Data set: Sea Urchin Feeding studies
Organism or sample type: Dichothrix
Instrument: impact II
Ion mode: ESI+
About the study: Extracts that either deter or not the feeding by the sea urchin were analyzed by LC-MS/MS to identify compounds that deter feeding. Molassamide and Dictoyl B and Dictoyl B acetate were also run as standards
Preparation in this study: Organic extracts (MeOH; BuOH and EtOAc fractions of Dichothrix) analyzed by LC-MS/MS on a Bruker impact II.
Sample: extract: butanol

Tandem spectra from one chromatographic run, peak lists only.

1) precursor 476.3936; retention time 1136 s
476.394[55]
474.378[13]
132.101[16]
104.106[100]

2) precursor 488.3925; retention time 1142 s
488.395[100]
433.439[13]
236.150[5]
109.101[10]
95.085[17]
81.069[9]

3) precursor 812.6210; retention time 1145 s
812.623[100]
794.613[12]
776.603[10]
760.608[15]
514.374[12]
498.378[30]
236.149[23]
184.073[96]
104.107[5]

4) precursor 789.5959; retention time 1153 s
789.595[87]
787.583[49]
380.316[60]
184.073[100]
70.064[5]

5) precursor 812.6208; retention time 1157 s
812.621[100]
810.607[95]
794.613[18]
792.597[10]
776.602[20]
760.607[14]
708.503[10]
692.510[18]
568.387[9]
514.374[40]
498.379[39]
496.363[9]
480.368[6]
430.279[8]
274.165[7]
236.149[44]
184.073[50]
144.101[8]

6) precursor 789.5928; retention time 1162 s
789.597[100]
787.582[52]
439.389[21]
380.315[86]
184.073[91]
70.064[5]

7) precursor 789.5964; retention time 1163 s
789.597[100]
787.583[47]
439.390[23]
380.316[81]
265.250[3]
184.073[84]

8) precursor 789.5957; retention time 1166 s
789.597[100]
787.582[40]
743.559[4]
607.469[5]
455.385[9]
439.390[29]
380.316[93]
265.253[6]
184.073[78]
116.070[31]
70.064[6]

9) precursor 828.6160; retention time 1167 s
828.617[100]
826.595[48]
726.513[10]
514.374[5]
380.315[18]
236.149[9]
184.073[36]
132.101[11]
104.106[20]

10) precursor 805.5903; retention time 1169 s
805.592[100]
647.497[6]
607.470[9]
567.437[15]
455.385[10]
439.389[41]
380.316[55]
184.073[10]
116.070[15]
70.064[3]

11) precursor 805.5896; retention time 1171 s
805.591[100]
647.501[4]
607.468[8]
567.436[20]
439.389[37]
380.316[52]
265.252[4]
184.072[10]
116.070[16]
70.064[3]

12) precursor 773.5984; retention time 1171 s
773.602[100]
771.586[65]
380.316[57]
184.072[74]
70.065[5]

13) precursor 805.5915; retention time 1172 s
805.591[100]
647.499[4]
607.468[8]
567.438[17]
455.384[10]
439.389[34]
380.316[48]
184.074[9]
116.071[15]

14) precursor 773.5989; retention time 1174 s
773.602[100]
771.585[94]
755.588[7]
439.390[22]
380.316[80]
327.264[4]
184.073[65]
70.064[4]

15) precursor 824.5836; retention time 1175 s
824.585[100]
822.570[82]
439.393[13]
380.316[36]
339.290[12]
313.274[21]
239.238[5]
184.073[96]
104.107[54]

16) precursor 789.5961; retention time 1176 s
789.596[100]
787.582[45]
607.469[4]
567.436[8]
455.384[9]
439.390[31]
380.315[69]
265.253[5]
184.073[49]
97.101[2]
70.064[4]

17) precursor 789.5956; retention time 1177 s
789.596[100]
787.583[49]
567.437[11]
455.383[9]
439.390[35]
380.317[69]
265.252[6]
184.073[56]
70.064[3]

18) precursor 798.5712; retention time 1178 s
798.570[100]
796.622[37]
778.615[8]
760.610[8]
402.300[5]
184.073[50]
104.106[4]

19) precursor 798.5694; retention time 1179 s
798.571[100]
796.623[29]
778.613[9]
236.149[5]
184.073[40]
104.106[6]

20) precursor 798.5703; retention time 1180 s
798.572[100]
796.626[19]
778.615[6]
474.380[3]
184.073[31]
104.106[4]

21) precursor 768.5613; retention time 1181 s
768.560[100]
766.549[14]
750.551[7]
380.315[8]
184.073[11]
104.106[4]

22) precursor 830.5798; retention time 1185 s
830.577[100]
828.611[11]
798.551[5]
184.073[14]
104.106[9]

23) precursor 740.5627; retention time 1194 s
740.566[100]
738.551[43]
722.557[12]
706.561[9]
526.376[5]
486.344[5]
472.365[15]
402.250[5]
260.149[8]
236.149[31]
144.102[8]

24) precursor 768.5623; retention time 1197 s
768.561[100]
766.580[26]
380.314[11]
184.072[8]
116.070[5]

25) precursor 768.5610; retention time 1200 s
768.562[100]
766.581[38]
380.317[10]
116.070[4]

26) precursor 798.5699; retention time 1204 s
798.573[100]
285.217[3]
184.073[26]
132.101[20]
104.106[55]

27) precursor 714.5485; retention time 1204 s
714.550[100]
712.570[40]
694.561[33]
612.447[38]
470.347[21]
460.363[15]
446.347[4]
428.336[7]
332.170[7]
236.149[35]
144.101[7]
104.107[5]

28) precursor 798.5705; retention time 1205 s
798.572[100]
796.622[11]
285.216[3]
184.073[23]
132.101[23]
104.106[55]

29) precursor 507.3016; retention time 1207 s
507.302[95]
237.011[22]
195.000[62]
177.996[6]
164.988[10]
138.973[20]
121.970[24]
106.947[3]
104.967[21]
97.028[100]

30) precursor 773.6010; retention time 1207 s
773.602[100]
756.576[4]
754.563[3]
727.562[20]
645.518[4]
455.384[5]
439.390[15]
380.316[53]
184.074[12]
116.070[13]
70.064[2]

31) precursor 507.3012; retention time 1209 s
507.302[100]
195.000[45]
177.996[4]
164.989[6]
138.973[15]
121.970[16]
104.968[13]
97.028[71]

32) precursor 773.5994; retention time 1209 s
773.602[100]
727.562[23]
645.518[6]
455.384[5]
439.389[18]
380.316[57]
265.253[4]
184.073[11]
116.070[14]
70.064[3]

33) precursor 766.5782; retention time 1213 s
766.580[100]
764.565[59]
748.571[16]
746.555[5]
678.492[16]
638.462[11]
636.447[11]
500.360[8]
474.379[14]
428.337[4]
274.167[12]
236.149[28]
184.072[8]
144.102[8]
104.106[7]

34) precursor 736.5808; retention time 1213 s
736.583[100]
700.608[14]
682.598[8]
600.519[7]
236.149[3]
144.102[5]

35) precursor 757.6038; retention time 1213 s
757.607[100]
755.589[10]
739.598[4]
439.389[12]
380.316[68]
265.252[4]
184.072[3]
116.070[21]
70.064[3]

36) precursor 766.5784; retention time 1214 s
766.581[100]
764.567[48]
748.571[13]
734.593[4]
732.575[5]
678.494[15]
638.459[8]
636.446[7]
596.450[5]
514.375[5]
500.359[15]
474.381[12]
428.337[8]
332.170[6]
274.165[13]
236.149[24]
184.072[7]
144.101[7]

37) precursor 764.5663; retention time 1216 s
764.565[100]
748.568[19]
678.495[16]
638.462[15]
596.416[17]
500.358[23]
428.338[11]
332.170[9]
274.165[24]
236.149[20]
184.073[23]
160.097[8]
104.107[7]

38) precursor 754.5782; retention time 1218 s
752.592[10]
733.579[5]
439.389[20]
380.316[100]
265.253[6]
116.070[29]
70.064[5]

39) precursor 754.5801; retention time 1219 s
752.597[10]
734.588[7]
439.390[18]
380.316[100]
265.253[8]
236.149[7]
116.070[27]
104.106[3]
70.065[4]

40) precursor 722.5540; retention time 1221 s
722.555[100]
706.561[15]
472.364[5]
236.150[11]
144.102[4]

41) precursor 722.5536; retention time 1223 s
722.555[100]
708.575[15]
474.376[6]
446.348[7]
236.149[15]
100.111[5]

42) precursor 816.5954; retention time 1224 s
816.596[100]
814.586[11]
688.479[11]
260.150[3]
184.073[49]
132.101[23]
104.106[61]

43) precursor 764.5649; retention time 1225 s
764.565[100]
762.587[25]
678.491[20]
598.431[17]
556.385[33]
332.171[13]
260.150[27]
184.072[22]
160.097[13]
104.106[12]

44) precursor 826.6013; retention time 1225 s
826.603[100]
824.605[10]
808.608[4]
184.073[12]
132.101[22]
104.106[60]

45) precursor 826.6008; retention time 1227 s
826.603[100]
824.603[8]
808.607[3]
184.073[9]
132.101[21]
104.106[55]

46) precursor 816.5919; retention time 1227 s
816.595[100]
814.585[16]
798.588[11]
260.149[3]
184.073[34]
132.101[23]
104.106[69]

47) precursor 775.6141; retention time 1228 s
775.616[100]
773.602[69]
758.589[6]
756.577[9]
687.529[28]
607.467[11]
605.490[8]
567.438[2]
455.385[19]
439.390[53]
380.316[74]
329.207[3]
265.252[6]
184.073[9]
159.124[3]
116.070[19]
70.064[3]

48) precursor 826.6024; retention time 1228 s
826.603[100]
824.606[8]
808.606[5]
184.073[17]
132.101[16]
104.106[52]

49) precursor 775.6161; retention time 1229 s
775.616[100]
773.602[62]
758.594[4]
756.576[6]
687.529[23]
607.471[6]
605.490[12]
567.436[7]
455.385[17]
439.389[52]
380.316[63]
329.207[3]
285.218[2]
265.252[5]
184.073[6]
159.124[3]
116.070[17]
70.064[3]

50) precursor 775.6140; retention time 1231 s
775.616[100]
773.601[78]
758.590[5]
756.576[6]
687.531[20]
605.489[13]
567.437[34]
455.384[20]
439.389[58]
380.316[71]
329.207[3]
265.252[6]
184.073[7]
159.124[3]
116.070[18]
70.064[4]

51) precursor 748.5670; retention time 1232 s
748.571[100]
732.576[27]
236.149[9]
144.102[6]

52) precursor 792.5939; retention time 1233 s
792.596[100]
790.582[18]
774.587[11]
704.510[17]
622.468[5]
474.379[3]
380.315[4]
274.165[5]
184.073[8]
132.101[12]
104.106[37]
86.095[1]

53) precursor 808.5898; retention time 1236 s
808.592[100]
806.611[12]
680.472[27]
598.430[4]
544.384[7]
380.315[4]
290.160[7]
184.073[5]
132.101[38]
104.106[57]

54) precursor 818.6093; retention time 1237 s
818.611[100]
816.597[80]
800.601[10]
798.585[8]
648.486[5]
274.166[9]
184.073[28]
104.106[82]

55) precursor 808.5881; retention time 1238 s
808.592[100]
806.610[11]
680.472[20]
598.431[4]
544.386[13]
348.166[3]
290.160[10]
184.073[5]
132.101[50]
104.106[56]

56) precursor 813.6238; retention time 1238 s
810.605[100]
626.464[8]
570.400[26]
388.267[8]
290.160[11]
184.072[67]
176.091[8]
132.101[71]
104.107[96]

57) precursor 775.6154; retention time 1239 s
775.618[100]
758.593[20]
687.533[3]
647.500[32]
567.437[11]
565.457[4]
511.411[7]
474.379[4]
455.385[15]
439.390[37]
380.316[74]
265.253[6]
184.073[8]
144.102[3]
116.070[20]
100.112[2]

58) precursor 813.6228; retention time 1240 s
810.607[84]
710.519[35]
626.463[12]
570.401[29]
432.258[6]
290.160[12]
184.073[39]
104.106[100]

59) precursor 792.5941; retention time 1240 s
792.596[100]
790.581[16]
774.587[10]
704.508[3]
664.478[19]
622.468[3]
582.438[2]
528.391[5]
456.369[5]
380.317[6]
332.169[2]
274.164[8]
184.073[10]
132.101[13]
104.106[33]
86.096[1]

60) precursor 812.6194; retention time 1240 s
812.622[100]
810.607[54]
710.518[21]
641.445[5]
626.464[4]
570.401[14]
544.385[4]
388.269[3]
290.160[5]
184.073[13]
132.101[39]
104.106[40]
